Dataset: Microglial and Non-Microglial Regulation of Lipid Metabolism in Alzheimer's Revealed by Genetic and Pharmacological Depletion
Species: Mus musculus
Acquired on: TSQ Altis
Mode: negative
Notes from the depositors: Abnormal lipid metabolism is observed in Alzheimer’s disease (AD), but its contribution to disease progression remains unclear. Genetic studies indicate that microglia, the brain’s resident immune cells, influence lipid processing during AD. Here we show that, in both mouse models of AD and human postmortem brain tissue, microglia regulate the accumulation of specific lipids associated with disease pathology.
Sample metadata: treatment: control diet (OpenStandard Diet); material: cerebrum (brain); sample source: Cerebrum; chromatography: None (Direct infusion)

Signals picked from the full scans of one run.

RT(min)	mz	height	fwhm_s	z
0.03	760.6	2.4e4	3	-
0.04	664.9	2.0e4	3	1
0.05	942.6	2.3e4	4	-
0.05	656.9	1.9e4	4	-
0.05	617.2	1.7e4	7	-
0.07	652.2	2.4e4	3	-
0.07	611.7	1.6e4	6	-
0.08	659.6	3.2e4	4	-
0.08	626.5	2.8e4	10	-
0.09	763.9	4.1e4	8	-
0.09	607.8	3.7e4	4	-
0.09	638.4	1.9e4	5	-
0.11	890.3	4.3e4	5	-
0.11	645.2	2.7e4	6	-
0.11	756.3	2.5e4	8	-
0.11	721.2	2.2e4	3	-
0.11	615.7	2.0e4	10	-
0.11	704.6	1.8e4	9	-
0.11	801.8	1.5e4	6	-
0.12	649.2	2.8e4	6	-
0.12	739.6	2.5e4	8	-
0.12	978.3	2.1e4	7	-
0.12	949.0	1.9e4	9	-
0.12	984.7	1.6e4	6	-
0.12	999.4	1.6e4	10	-
0.13	936.5	3.1e4	4	-
0.13	622.6	2.4e4	18	-
0.13	990.9	2.2e4	6	-
0.15	747.5	4.4e4	5	-
0.15	860.3	3.7e4	12	-
0.15	604.3	3.0e4	3	-
0.15	916.7	2.9e4	5	-
0.15	635.2	1.6e4	6	-
0.15	620.4	1.2e4	10	-
0.16	748.5	3.8e4	6	-
0.16	921.3	3.6e4	6	-
0.16	715.0	3.3e4	6	-
0.16	717.9	3.3e4	10	-
0.16	995.6	2.5e4	5	-
0.16	957.2	1.1e4	3	-
